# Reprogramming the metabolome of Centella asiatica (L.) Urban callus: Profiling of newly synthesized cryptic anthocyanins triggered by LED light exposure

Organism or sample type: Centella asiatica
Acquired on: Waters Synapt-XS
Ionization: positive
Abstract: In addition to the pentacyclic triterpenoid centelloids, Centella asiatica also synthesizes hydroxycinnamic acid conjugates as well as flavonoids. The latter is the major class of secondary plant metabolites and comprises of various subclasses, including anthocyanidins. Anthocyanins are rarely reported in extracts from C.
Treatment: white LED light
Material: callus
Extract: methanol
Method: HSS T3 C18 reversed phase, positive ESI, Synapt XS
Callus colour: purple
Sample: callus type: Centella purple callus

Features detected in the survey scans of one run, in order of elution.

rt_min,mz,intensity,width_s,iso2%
1.21,446.232,2.2e2,2,-
1.21,418.171,2.1e2,2,-
1.21,259.116,5.8e2,8,-
1.21,189.151,3.7e2,6,-
1.21,351.104,2.8e2,2,-
1.21,176.137,2.8e2,3,-
1.21,354.136,2.3e2,5,-
1.22,462.245,2.4e2,3,-
1.22,522.244,2.2e2,3,-
1.23,362.184,2.4e2,1,-
1.23,176.133,3.1e2,8,-
1.23,241.178,2.4e2,3,-
1.23,286.117,2.2e2,3,-
1.24,490.229,2.1e2,2,-
1.24,284.124,4.3e2,3,-
1.24,280.122,2.8e2,5,-
1.26,525.239,2.3e2,2,-
1.26,273.106,2.1e2,4,-
1.27,384.116,2.0e2,1,-
1.27,198.115,4.2e2,7,-
1.28,354.141,2.4e2,5,-
1.28,166.071,2.1e2,2,-
1.29,490.211,2.0e2,3,-
1.29,284.121,4.5e2,2,-
1.29,281.093,2.4e2,3,-
1.29,201.070,2.2e2,3,-
1.30,280.122,2.0e2,3,-
1.30,362.131,2.7e2,8,-
1.30,245.101,2.2e2,3,-
1.31,254.184,2.1e2,3,-
1.32,204.106,4.5e2,6,-
1.32,343.156,2.8e2,1,-
1.33,524.240,3.6e2,2,-
1.33,461.241,2.8e2,2,-
1.33,289.118,2.4e2,7,-
1.33,348.103,6.2e2,2,-
1.33,543.183,4.5e2,3,-
1.33,373.203,3.7e2,2,-
1.34,522.250,2.5e2,1,-
1.34,543.178,6.2e2,1,-
1.34,209.075,2.8e2,2,-
1.35,522.262,2.1e2,3,-
1.35,172.077,6.9e2,2,-
1.36,664.179,6.3e2,1,-
1.36,224.156,4.8e2,2,-
1.36,258.133,4.2e2,1,-
1.36,215.036,3.9e2,2,-
1.36,188.119,3.4e2,2,-
1.36,446.196,2.9e2,2,-
1.36,436.177,2.7e2,2,-
1.36,282.146,2.4e2,1,-
1.36,366.134,2.4e2,2,-
1.37,454.191,5.8e2,2,-
1.37,248.081,5.4e2,2,-
1.37,280.164,4.0e2,2,-
1.37,288.132,2.7e2,2,-
1.37,467.131,2.0e2,1,-
1.37,354.310,2.3e2,2,-
1.37,250.062,2.2e2,2,-
1.37,241.176,2.5e2,4,-
1.38,280.121,2.8e2,4,-
1.38,244.152,2.5e2,2,-
1.38,224.112,2.3e2,3,-
1.39,244.147,2.8e2,2,-
1.40,219.048,5.2e2,5,-
1.40,525.234,2.3e2,2,-
1.40,354.318,2.1e2,3,-
1.40,180.103,2.9e2,10,-
1.40,448.207,2.6e2,5,-
1.41,525.249,2.2e2,3,-
1.41,218.153,2.9e2,3,-
1.42,191.121,2.8e2,8,-
1.42,432.204,2.3e2,2,-
1.42,156.092,2.0e2,3,-
1.42,166.088,5.3e2,3,-
1.42,171.164,2.4e2,5,-
1.42,354.312,2.4e2,5,-
1.43,275.196,6.0e2,3,-
1.43,333.169,4.0e2,4,-
1.43,203.071,3.1e2,7,-
1.43,290.089,2.4e2,3,-
1.44,174.091,4.8e2,3,-
1.44,241.175,2.7e2,2,-
1.45,280.120,2.6e2,6,-
1.45,216.107,2.5e2,2,-
1.45,366.142,2.1e2,4,-
1.46,325.144,3.2e2,4,-
1.46,341.217,2.9e2,2,-
1.46,191.118,2.2e2,3,-
1.46,219.154,2.9e2,4,-
1.46,341.227,2.8e2,3,-
1.47,229.175,5.6e2,9,-
1.47,259.115,5.0e2,2,-
1.47,231.167,2.9e2,2,-
1.47,204.151,2.7e2,3,-
1.47,383.123,2.6e2,3,-
1.47,204.155,2.3e2,3,-
1.47,163.073,2.8e2,3,-
1.47,446.198,2.6e2,2,-
1.47,446.184,2.6e2,4,-
1.47,383.110,2.6e2,6,-
1.47,164.089,2.3e2,7,-
1.47,247.081,6.5e2,9,-
1.47,224.150,2.8e2,7,-
1.47,164.085,2.2e2,3,-
1.48,247.079,6.1e2,3,-
1.48,332.172,2.2e2,2,-
1.48,198.114,2.1e2,4,-
1.48,610.259,3.6e2,1,-
1.49,526.254,5.5e2,7,-
1.49,166.075,3.3e2,1,-
1.50,390.210,5.4e2,3,-
1.50,610.250,5.0e2,2,-
1.50,216.118,3.9e2,1,-
1.51,147.058,4.4e2,6,-
1.51,325.139,2.4e2,5,-
1.51,158.109,2.9e2,2,-
1.51,217.128,2.1e2,4,-
1.51,166.074,4.6e2,5,-
1.51,295.113,2.0e2,2,-
1.52,203.073,2.1e2,3,-
1.54,686.322,2.2e2,5,-
1.54,224.148,3.3e2,5,-
1.54,223.128,2.0e2,4,-
1.55,136.087,3.5e2,6,-
1.55,158.105,2.3e2,3,-
1.56,308.120,3.9e2,3,-
1.56,203.069,2.1e2,3,-
1.56,217.125,2.0e2,2,-
1.56,237.146,3.0e2,8,-
1.56,215.156,2.4e2,3,-
1.57,504.210,3.0e2,3,-
1.57,352.226,2.1e2,5,-
1.58,188.073,2.7e2,5,-
1.58,270.179,2.7e2,3,-
1.58,526.247,2.3e2,2,-
1.59,308.115,2.3e2,3,-
1.59,504.218,2.1e2,1,-
1.59,217.132,2.0e2,4,-
1.60,160.110,2.0e2,3,-
1.61,171.165,2.8e2,7,-
1.61,180.100,2.4e2,3,-
1.61,158.106,2.2e2,3,-
1.62,283.167,2.2e2,4,-
1.62,175.129,6.2e2,3,-
1.63,208.082,4.0e2,4,-
1.63,361.188,4.0e2,5,-
1.63,174.092,4.7e2,4,-
1.63,233.136,4.0e2,5,-
1.63,325.144,2.3e2,7,-
1.64,280.124,3.0e2,19,-
1.64,204.106,2.4e2,6,-
1.65,354.312,2.3e2,5,-
1.66,258.132,4.6e2,5,-
1.66,158.109,2.3e2,2,-
1.66,280.125,2.7e2,3,-
1.68,233.133,4.0e2,7,-
1.68,229.175,6.6e2,8,-
1.68,221.113,5.3e2,5,-
1.70,237.156,4.1e2,5,-
1.70,204.104,2.6e2,9,-
1.70,213.142,2.2e2,3,-
1.70,525.242,2.2e2,2,-
1.72,361.185,3.6e2,2,-
1.72,170.108,3.7e2,5,-
1.73,188.073,3.3e2,6,-
1.73,209.089,2.6e2,2,-
1.73,190.072,5.2e2,5,-
1.73,194.103,3.1e2,3,-
1.73,308.121,2.5e2,3,-
1.73,261.064,2.4e2,4,-
1.74,180.105,5.1e2,2,-
1.74,436.209,3.7e2,6,-
1.74,261.057,2.5e2,3,-
1.74,316.140,2.4e2,4,-
1.74,284.125,2.0e2,1,-
1.74,470.153,7.0e2,4,-
1.74,209.121,6.0e2,3,-
1.74,163.074,4.0e2,3,-
1.74,272.136,3.6e2,6,-
1.74,324.162,2.8e2,5,-
1.74,236.144,2.2e2,8,-
1.74,325.143,4.1e2,5,-
1.74,332.158,3.9e2,7,-
1.74,269.128,3.0e2,2,-
1.75,441.196,4.6e2,3,-
1.75,318.129,3.3e2,3,-
1.75,194.101,3.1e2,4,-
1.75,461.154,3.0e2,5,-
1.75,213.147,2.5e2,3,-
1.75,228.096,6.5e2,2,-
1.75,175.135,4.0e2,4,-
1.75,280.120,2.8e2,4,-
1.75,224.149,2.7e2,13,-
1.75,439.219,2.7e2,6,-
1.76,229.176,4.5e2,5,-
1.76,369.063,3.5e2,7,-
1.76,269.132,3.2e2,5,-
1.76,304.173,3.1e2,2,-
1.77,232.107,3.6e2,7,-
